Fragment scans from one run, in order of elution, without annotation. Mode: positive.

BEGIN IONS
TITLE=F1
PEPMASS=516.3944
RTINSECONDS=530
516.393 100
202.121 48
266.138 29
456.304 20
248.130 20
513.350 18
457.336 16
404.203 15
326.203 12
245.158 12
END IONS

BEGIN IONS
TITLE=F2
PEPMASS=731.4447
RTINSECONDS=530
731.444 100
337.102 20
729.518 7
163.077 7
687.447 7
729.443 7
554.442 7
227.129 6
184.073 6
133.085 5
END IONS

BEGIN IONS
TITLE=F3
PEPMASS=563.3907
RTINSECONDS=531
207.135 100
251.127 24
165.090 23
325.201 21
249.145 21
208.138 20
207.096 18
215.131 16
209.142 13
165.055 13
END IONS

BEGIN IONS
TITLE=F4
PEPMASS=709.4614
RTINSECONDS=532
709.461 100
365.136 77
366.139 26
707.407 15
401.287 13
279.061 10
706.460 9
707.460 9
337.107 8
357.261 7
END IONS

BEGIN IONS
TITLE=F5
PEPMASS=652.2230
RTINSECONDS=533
337.103 100
338.107 20
309.277 19
310.278 6
339.106 3
END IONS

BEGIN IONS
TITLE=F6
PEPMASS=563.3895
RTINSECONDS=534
309.278 100
207.135 63
310.279 22
251.122 16
208.136 16
207.099 11
563.397 11
267.157 9
249.145 8
209.146 3
END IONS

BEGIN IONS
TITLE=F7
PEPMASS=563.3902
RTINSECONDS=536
207.134 100
309.278 72
251.124 26
207.099 21
310.279 15
267.154 11
249.146 10
208.101 9
208.141 7
252.127 7
END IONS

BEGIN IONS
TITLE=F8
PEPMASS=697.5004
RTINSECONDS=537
233.174 100
423.124 74
117.092 64
186.122 59
175.133 52
367.067 46
479.191 32
291.216 32
695.469 30
251.183 29
END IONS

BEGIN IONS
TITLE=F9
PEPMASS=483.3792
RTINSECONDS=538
483.376 100
481.351 40
121.104 3
159.121 2
338.104 2
179.074 2
337.100 2
131.090 2
201.122 2
215.134 1
END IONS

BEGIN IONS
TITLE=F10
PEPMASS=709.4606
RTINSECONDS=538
365.135 100
709.460 65
707.393 48
366.138 34
706.384 20
337.108 15
401.288 8
339.244 8
707.470 6
437.241 6
END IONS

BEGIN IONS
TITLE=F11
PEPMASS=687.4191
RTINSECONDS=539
687.418 100
685.466 26
337.104 7
117.088 7
115.077 6
526.446 5
563.376 5
173.116 5
147.111 5
305.244 5
END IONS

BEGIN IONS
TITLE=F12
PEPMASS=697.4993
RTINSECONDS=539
175.133 100
233.175 76
117.092 66
389.249 37
291.216 30
186.122 27
447.293 26
563.377 24
465.339 21
479.188 21
END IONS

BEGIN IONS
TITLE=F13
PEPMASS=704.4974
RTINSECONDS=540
365.135 100
687.475 37
688.486 22
377.318 19
611.342 19
369.074 17
701.435 17
425.141 16
702.429 15
351.072 13
END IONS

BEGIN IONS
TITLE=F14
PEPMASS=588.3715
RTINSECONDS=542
237.002 100
255.013 51
209.006 44
190.998 16
165.016 10
311.074 9
256.012 7
238.007 6
END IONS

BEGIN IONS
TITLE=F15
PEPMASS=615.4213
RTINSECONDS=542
615.422 100
337.104 24
613.407 22
135.119 11
317.169 11
133.089 10
457.318 10
249.109 10
219.102 9
319.151 9
END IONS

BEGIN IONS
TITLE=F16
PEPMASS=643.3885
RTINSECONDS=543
643.387 100
267.012 13
337.105 9
313.017 9
369.085 7
285.026 6
365.133 5
397.221 5
641.490 5
641.425 5
END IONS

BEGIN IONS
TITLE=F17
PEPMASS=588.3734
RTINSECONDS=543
237.003 100
209.007 43
255.015 40
191.001 18
238.007 18
311.075 10
165.021 6
227.015 5
256.018 5
163.005 5
END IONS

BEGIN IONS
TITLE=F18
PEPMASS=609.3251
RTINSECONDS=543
327.224 100
609.322 73
507.261 38
553.267 37
497.198 36
325.201 31
395.364 27
441.140 18
309.276 17
479.254 16
END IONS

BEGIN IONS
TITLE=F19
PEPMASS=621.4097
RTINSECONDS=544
337.105 100
621.409 49
338.108 16
239.019 14
313.231 13
167.034 13
619.456 10
295.080 9
323.156 9
193.013 7
END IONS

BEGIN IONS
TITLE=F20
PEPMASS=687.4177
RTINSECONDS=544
687.414 100
685.470 53
337.102 13
528.418 12
351.069 11
327.223 11
685.411 10
685.349 9
175.134 9
355.073 8
END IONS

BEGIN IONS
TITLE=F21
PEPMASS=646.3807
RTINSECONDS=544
643.390 100
267.012 66
365.137 46
644.400 41
249.003 36
285.025 29
313.019 26
337.104 26
643.478 16
323.076 14
END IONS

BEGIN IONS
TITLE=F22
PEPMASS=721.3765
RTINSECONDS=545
721.377 100
337.100 42
718.458 32
719.466 20
665.319 17
365.140 17
663.352 9
651.323 8
225.107 8
401.289 8
END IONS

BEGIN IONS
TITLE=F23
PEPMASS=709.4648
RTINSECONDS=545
365.134 100
707.395 50
709.462 40
366.138 33
337.105 23
395.291 9
571.397 9
706.391 8
195.119 7
338.106 6
END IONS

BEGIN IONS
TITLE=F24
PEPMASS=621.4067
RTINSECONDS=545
337.102 100
621.409 97
313.237 31
619.444 26
437.230 19
286.030 16
175.147 15
221.079 14
323.134 14
239.028 12
END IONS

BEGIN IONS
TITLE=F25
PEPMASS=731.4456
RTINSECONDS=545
731.444 100
337.107 24
729.382 19
729.505 15
728.497 15
239.236 11
315.283 10
365.130 10
567.425 10
489.270 9
END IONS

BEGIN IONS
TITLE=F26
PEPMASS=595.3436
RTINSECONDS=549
595.345 100
539.280 18
465.203 4
540.281 3
541.290 3
258.031 2
466.212 2
257.022 2
521.265 2
483.244 2
END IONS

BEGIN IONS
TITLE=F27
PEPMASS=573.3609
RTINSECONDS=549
257.028 100
211.024 33
239.017 32
183.028 23
337.106 16
165.018 13
171.027 12
193.012 11
365.132 10
275.041 7
END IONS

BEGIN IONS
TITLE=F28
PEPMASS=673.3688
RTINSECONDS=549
673.368 100
407.202 62
408.207 24
617.303 12
543.237 8
561.244 5
499.242 5
366.138 4
293.024 4
357.035 4
END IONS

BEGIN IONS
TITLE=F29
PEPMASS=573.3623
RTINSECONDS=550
257.029 100
171.027 34
239.019 24
183.030 19
337.102 19
211.022 15
365.130 13
258.032 13
243.011 9
275.047 8
END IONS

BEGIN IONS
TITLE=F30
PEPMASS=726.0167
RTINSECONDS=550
233.173 100
175.132 60
117.090 41
291.214 41
723.477 40
157.121 37
724.469 31
215.143 30
447.294 27
621.422 17
END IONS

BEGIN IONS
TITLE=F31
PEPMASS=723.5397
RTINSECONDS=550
233.173 100
175.133 63
117.088 47
542.439 46
721.370 42
291.214 42
447.290 40
425.306 27
349.251 24
115.074 21
END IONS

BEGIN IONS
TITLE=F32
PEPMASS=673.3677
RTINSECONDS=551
673.364 100
407.204 57
617.310 14
671.459 10
671.408 7
599.296 6
657.457 5
571.296 4
265.068 4
323.093 4
END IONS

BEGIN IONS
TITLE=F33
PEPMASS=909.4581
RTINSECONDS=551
595.341 100
596.345 38
597.353 12
593.326 8
594.329 5
907.664 5
203.189 5
279.207 5
742.407 5
673.363 4
END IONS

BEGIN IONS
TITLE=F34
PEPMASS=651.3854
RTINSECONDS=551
337.104 100
278.989 41
338.107 24
296.999 10
353.063 8
335.052 7
207.004 6
465.187 6
250.993 5
279.993 5
END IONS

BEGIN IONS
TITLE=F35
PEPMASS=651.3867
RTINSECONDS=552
337.103 100
278.989 50
338.109 22
335.051 11
207.004 10
296.996 9
250.992 6
279.991 6
353.057 5
260.975 4
END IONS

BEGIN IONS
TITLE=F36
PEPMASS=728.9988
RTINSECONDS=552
728.996 100
726.473 44
727.485 36
175.134 33
447.289 27
215.144 26
389.247 25
563.371 19
291.213 19
621.414 17
END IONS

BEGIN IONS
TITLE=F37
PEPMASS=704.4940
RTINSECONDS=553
365.135 100
540.460 86
542.438 61
541.465 39
175.132 35
117.092 32
702.516 32
233.173 25
701.439 22
543.440 21
END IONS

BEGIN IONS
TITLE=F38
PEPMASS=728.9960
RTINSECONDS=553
728.995 100
505.334 34
447.290 33
233.172 32
175.133 31
117.090 19
331.211 19
244.165 18
186.120 18
563.370 16
END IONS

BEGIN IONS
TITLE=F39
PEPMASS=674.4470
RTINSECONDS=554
323.076 100
305.065 54
407.205 53
435.200 44
379.141 43
277.068 36
380.139 31
365.130 31
295.080 31
306.069 22
END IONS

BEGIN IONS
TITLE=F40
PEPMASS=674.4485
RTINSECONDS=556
305.067 100
323.075 52
379.140 50
277.070 26
365.135 24
333.130 24
407.203 20
435.202 19
339.070 18
436.200 15
END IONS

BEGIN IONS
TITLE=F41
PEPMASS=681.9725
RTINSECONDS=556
679.400 100
365.136 84
680.405 49
337.104 36
366.137 27
338.107 11
367.137 8
402.229 7
244.164 6
662.590 6
END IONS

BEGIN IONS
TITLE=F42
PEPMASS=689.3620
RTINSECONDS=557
689.359 100
479.264 40
687.482 38
687.421 33
480.269 30
497.267 26
633.313 18
423.195 12
215.020 10
289.091 10
END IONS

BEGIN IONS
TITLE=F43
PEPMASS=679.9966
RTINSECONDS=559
365.135 100
337.104 44
366.140 17
338.109 13
677.408 9
678.387 6
677.453 5
337.276 5
662.618 5
181.128 4
END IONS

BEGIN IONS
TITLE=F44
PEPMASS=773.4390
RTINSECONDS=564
459.319 100
337.103 36
460.328 19
184.072 14
383.030 12
461.326 11
338.099 10
770.533 9
771.541 9
771.464 8
END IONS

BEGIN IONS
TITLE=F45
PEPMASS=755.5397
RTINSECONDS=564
175.132 100
117.093 72
233.175 67
755.549 66
447.295 45
505.332 45
291.217 43
157.121 36
244.162 36
753.545 34
END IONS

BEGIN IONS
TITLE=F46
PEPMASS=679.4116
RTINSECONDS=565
365.137 100
366.139 35
337.103 35
677.382 30
338.101 11
149.135 9
383.244 9
119.089 8
624.334 8
662.604 7
END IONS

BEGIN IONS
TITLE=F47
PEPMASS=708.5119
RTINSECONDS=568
705.382 100
706.385 67
365.136 23
705.456 16
706.449 14
203.130 12
233.171 10
366.138 9
585.395 9
706.138 7
END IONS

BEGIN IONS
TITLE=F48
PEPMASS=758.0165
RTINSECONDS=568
758.015 100
505.332 40
755.545 37
175.135 34
621.417 28
233.171 24
447.294 24
563.373 22
755.036 21
186.123 20
END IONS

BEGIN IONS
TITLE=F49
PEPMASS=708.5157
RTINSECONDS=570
365.132 100
705.376 40
706.478 22
366.138 17
215.164 16
705.462 15
706.384 14
706.810 14
706.131 12
186.118 11
END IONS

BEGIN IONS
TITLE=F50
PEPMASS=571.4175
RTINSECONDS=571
571.416 100
569.445 17
207.069 10
161.135 9
209.080 7
569.374 6
397.303 6
155.181 6
338.115 6
502.360 6
END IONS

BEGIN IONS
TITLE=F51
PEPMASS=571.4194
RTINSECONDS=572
571.418 100
569.431 14
181.048 13
554.450 13
105.035 9
193.129 9
322.239 8
182.053 8
288.160 8
211.167 8
END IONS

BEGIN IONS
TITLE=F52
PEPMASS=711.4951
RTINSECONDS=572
708.402 100
709.410 35
707.402 24
366.144 15
133.086 13
365.129 12
709.530 12
709.483 10
675.447 8
577.253 7
END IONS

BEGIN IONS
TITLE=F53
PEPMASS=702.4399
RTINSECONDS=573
295.007 100
313.016 69
369.080 35
223.023 29
267.013 20
296.010 18
314.024 16
249.000 13
425.143 11
702.444 9
END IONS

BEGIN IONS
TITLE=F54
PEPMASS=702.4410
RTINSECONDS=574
295.008 100
313.018 77
223.024 28
369.080 26
267.013 18
249.002 16
702.450 11
296.009 10
251.017 9
425.145 9
END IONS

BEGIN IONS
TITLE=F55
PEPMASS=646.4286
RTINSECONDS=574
646.427 100
586.409 34
587.406 25
644.408 25
643.387 16
280.154 15
534.311 14
337.106 14
234.145 13
311.073 12
END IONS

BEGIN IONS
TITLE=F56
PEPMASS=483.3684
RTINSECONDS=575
483.374 100
481.363 45
378.316 8
80.057 8
129.052 8
108.084 8
127.021 8
119.049 7
260.200 7
481.265 7
END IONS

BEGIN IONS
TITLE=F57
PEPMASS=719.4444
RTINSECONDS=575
423.197 100
667.323 86
337.102 73
526.276 50
293.063 46
497.273 44
424.195 42
311.080 42
329.012 42
531.371 42
END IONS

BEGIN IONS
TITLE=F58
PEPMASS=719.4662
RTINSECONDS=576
719.470 100
367.138 48
293.063 34
237.001 34
264.999 32
337.102 30
333.042 28
311.075 24
339.069 22
717.562 19
END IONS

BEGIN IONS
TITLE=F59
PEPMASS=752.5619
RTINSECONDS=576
337.104 100
117.091 93
175.131 83
115.076 60
321.237 53
291.211 41
157.124 41
421.357 40
185.114 39
231.156 35
END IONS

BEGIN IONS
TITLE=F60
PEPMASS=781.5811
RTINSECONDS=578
175.131 100
233.174 84
779.458 68
117.091 60
505.339 54
291.215 50
157.122 49
781.585 38
779.542 37
465.363 35
END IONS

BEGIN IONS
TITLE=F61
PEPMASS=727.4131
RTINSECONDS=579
727.413 100
724.398 47
725.396 35
725.562 26
425.145 21
337.104 21
723.395 18
723.479 15
483.398 15
295.014 13
END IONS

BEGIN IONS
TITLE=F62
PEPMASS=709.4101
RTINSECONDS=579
709.409 100
707.395 31
653.351 10
365.135 6
651.335 5
579.274 4
654.351 3
297.021 2
366.138 2
652.333 2
END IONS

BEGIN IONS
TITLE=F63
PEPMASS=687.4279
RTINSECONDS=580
297.022 100
315.033 64
225.039 15
371.096 12
251.020 12
269.032 12
298.026 11
687.431 11
301.016 10
267.009 9
END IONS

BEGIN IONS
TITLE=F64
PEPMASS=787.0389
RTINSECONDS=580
787.037 100
175.133 47
505.336 38
337.103 38
233.173 35
186.123 34
784.557 32
215.145 30
447.289 30
389.252 24
END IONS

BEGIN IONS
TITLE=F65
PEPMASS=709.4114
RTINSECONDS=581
709.411 100
707.397 35
653.350 9
365.134 6
651.334 5
579.276 5
337.104 3
315.033 3
297.021 2
316.036 2
END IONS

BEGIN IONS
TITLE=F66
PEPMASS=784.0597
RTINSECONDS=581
175.133 100
233.174 66
117.092 51
157.121 47
505.331 36
215.144 34
349.257 31
784.063 29
447.289 29
186.123 29
END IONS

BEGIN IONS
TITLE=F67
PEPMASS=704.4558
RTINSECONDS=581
297.023 100
315.034 91
371.095 24
295.011 17
225.038 16
298.028 15
313.018 13
316.035 11
427.162 9
365.133 9
END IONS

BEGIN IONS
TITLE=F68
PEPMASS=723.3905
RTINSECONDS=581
723.391 100
667.325 17
611.269 5
721.412 5
668.338 5
337.103 3
599.424 3
612.269 2
333.036 2
361.235 2
END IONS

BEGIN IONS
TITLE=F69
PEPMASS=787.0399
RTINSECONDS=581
787.037 100
117.090 33
563.380 33
175.132 32
784.565 30
447.289 29
215.145 28
233.174 27
621.424 27
186.123 26
END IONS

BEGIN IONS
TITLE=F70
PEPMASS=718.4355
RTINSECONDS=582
423.201 100
367.137 42
323.148 40
424.203 32
239.089 29
397.218 27
267.084 26
497.273 24
295.154 23
311.074 22
END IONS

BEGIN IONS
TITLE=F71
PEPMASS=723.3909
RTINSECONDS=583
723.393 100
337.102 33
667.328 14
721.413 12
668.331 6
149.058 5
413.264 5
621.319 5
333.041 5
414.265 4
END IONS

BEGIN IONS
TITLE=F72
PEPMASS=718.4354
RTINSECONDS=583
423.200 100
311.003 41
311.077 40
323.144 37
497.272 34
367.140 32
283.006 31
424.206 28
295.152 28
385.077 26
END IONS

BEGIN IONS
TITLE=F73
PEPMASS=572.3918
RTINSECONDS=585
572.392 100
248.130 55
512.369 43
266.132 38
400.244 33
230.120 26
202.123 26
460.268 22
220.130 22
337.107 18
END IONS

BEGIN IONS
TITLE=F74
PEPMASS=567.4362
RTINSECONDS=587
248.126 100
266.138 82
202.123 62
267.140 35
220.131 27
174.130 18
249.130 17
175.111 16
203.124 16
221.118 12
END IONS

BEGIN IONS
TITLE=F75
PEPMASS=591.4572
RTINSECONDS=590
591.453 100
589.406 56
365.127 21
589.451 21
175.144 20
307.190 19
283.264 13
147.117 11
145.110 11
335.177 11
END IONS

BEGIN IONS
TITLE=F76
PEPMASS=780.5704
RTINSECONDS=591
337.105 100
233.174 80
780.567 77
175.134 70
291.215 67
117.092 63
447.289 62
465.333 60
407.297 56
157.120 55
END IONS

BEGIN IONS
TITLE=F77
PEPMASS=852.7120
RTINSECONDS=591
283.261 100
284.270 28
852.717 20
850.554 8
369.237 7
652.592 7
850.691 7
311.294 6
483.380 6
365.146 6
END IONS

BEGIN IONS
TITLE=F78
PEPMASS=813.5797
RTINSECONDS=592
117.091 100
175.133 80
233.175 67
447.289 64
291.216 63
811.586 63
813.585 53
186.121 52
811.118 50
407.299 47
END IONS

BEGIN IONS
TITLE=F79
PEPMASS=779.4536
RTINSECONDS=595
779.454 100
233.176 11
337.099 7
777.462 7
505.334 6
777.546 6
706.382 6
117.090 6
151.097 5
622.412 5
END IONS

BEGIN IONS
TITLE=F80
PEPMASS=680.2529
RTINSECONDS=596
365.136 100
337.103 43
366.137 20
338.104 10
677.492 6
677.439 6
678.431 6
678.485 6
577.453 4
195.140 3
END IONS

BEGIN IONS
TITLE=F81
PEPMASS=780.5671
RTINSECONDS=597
337.101 100
175.136 90
244.162 80
777.528 73
780.557 69
117.089 64
389.247 63
776.615 59
215.154 53
365.128 53
END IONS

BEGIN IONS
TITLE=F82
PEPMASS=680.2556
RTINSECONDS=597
365.134 100
337.104 50
366.139 22
338.111 5
677.421 5
678.425 5
677.513 4
678.477 3
END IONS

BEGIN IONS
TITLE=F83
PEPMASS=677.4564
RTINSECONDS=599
365.135 100
337.103 43
677.458 32
366.135 14
338.112 11
675.512 5
674.525 5
239.092 4
421.225 4
674.469 4
END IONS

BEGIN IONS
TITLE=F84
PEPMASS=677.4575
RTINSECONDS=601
365.134 100
337.104 55
677.457 30
366.135 24
338.105 9
239.088 6
674.457 5
675.501 5
489.362 4
227.130 4
END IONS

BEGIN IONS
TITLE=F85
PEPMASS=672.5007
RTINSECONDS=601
337.106 100
335.220 100
417.222 72
669.480 72
227.126 71
415.196 63
399.239 54
191.147 48
133.090 48
125.097 46
END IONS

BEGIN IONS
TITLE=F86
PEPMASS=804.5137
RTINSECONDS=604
341.015 100
359.024 63
283.261 38
415.086 37
397.077 28
471.152 25
313.020 22
269.028 20
527.217 17
365.133 16
END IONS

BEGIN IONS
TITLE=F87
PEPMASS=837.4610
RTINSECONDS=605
837.458 100
309.278 28
835.478 16
310.283 6
834.699 6
175.130 6
233.172 6
835.555 4
291.201 4
311.292 4
END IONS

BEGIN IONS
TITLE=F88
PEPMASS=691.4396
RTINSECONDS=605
691.441 100
688.475 31
269.101 24
689.472 23
251.089 20
631.415 19
325.162 12
579.310 10
205.088 9
227.177 9
END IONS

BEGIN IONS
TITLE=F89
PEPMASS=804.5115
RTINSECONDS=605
283.264 100
359.020 71
341.014 55
365.133 45
801.031 43
415.085 42
269.028 32
471.150 30
800.547 29
801.547 28
END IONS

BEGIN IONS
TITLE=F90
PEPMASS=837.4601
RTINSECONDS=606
837.463 100
309.276 25
835.477 20
233.177 6
310.279 5
175.131 4
834.704 4
835.685 4
834.579 4
835.620 4
END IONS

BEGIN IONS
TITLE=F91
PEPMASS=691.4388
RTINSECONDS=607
691.440 100
251.093 35
269.098 26
689.477 24
631.414 18
688.469 15
579.318 12
689.540 9
277.222 8
271.106 7
END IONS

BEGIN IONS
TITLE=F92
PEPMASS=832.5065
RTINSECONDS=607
537.268 100
309.279 90
639.344 83
435.198 49
538.275 35
367.026 30
310.283 28
117.092 26
640.343 25
830.614 25
END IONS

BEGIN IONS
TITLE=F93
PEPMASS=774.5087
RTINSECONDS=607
774.514 100
714.494 28
365.136 26
772.494 21
662.383 12
771.630 11
318.133 10
321.238 9
293.203 9
277.105 8
END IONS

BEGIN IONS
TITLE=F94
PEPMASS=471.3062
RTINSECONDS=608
471.307 100
469.378 13
338.105 8
102.127 7
181.973 7
402.283 6
419.315 5
125.089 5
468.403 5
END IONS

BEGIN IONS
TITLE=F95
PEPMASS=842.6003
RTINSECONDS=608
838.463 100
233.173 78
839.464 76
175.133 72
842.605 61
117.090 53
840.465 46
840.655 45
839.644 44
839.566 40
END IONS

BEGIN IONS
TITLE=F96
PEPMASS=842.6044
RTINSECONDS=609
233.171 100
842.606 90
838.464 77
175.131 72
117.090 62
291.215 57
273.184 53
389.247 49
679.457 48
621.411 47
END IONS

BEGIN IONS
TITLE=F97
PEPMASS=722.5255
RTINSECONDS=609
175.132 100
283.261 68
233.174 64
720.627 56
117.089 41
563.374 40
505.333 34
447.298 33
679.461 30
438.291 26
END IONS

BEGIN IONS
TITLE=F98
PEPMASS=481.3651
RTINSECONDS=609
481.364 100
365.275 8
479.366 7
95.050 5
223.126 5
239.246 5
253.138 5
421.346 5
149.138 4
266.200 4
END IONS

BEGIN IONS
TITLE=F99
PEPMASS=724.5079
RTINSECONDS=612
175.132 100
233.173 74
117.092 72
447.295 70
621.410 51
157.121 49
244.164 48
679.449 46
291.216 45
505.335 43
END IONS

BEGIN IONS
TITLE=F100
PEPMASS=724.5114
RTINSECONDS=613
505.335 100
117.090 98
175.132 96
283.262 79
563.375 77
389.251 76
233.173 71
447.286 69
186.121 53
157.122 50
END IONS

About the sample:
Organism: Homo sapiens
MS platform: maXis
Study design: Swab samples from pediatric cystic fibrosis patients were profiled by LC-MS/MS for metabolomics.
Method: maXis LC-MS/MS
Clinical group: pediatric cystic fibrosis
Dataset: Pediatric CF samples
Keywords: Cystic fibrosis, pediatric
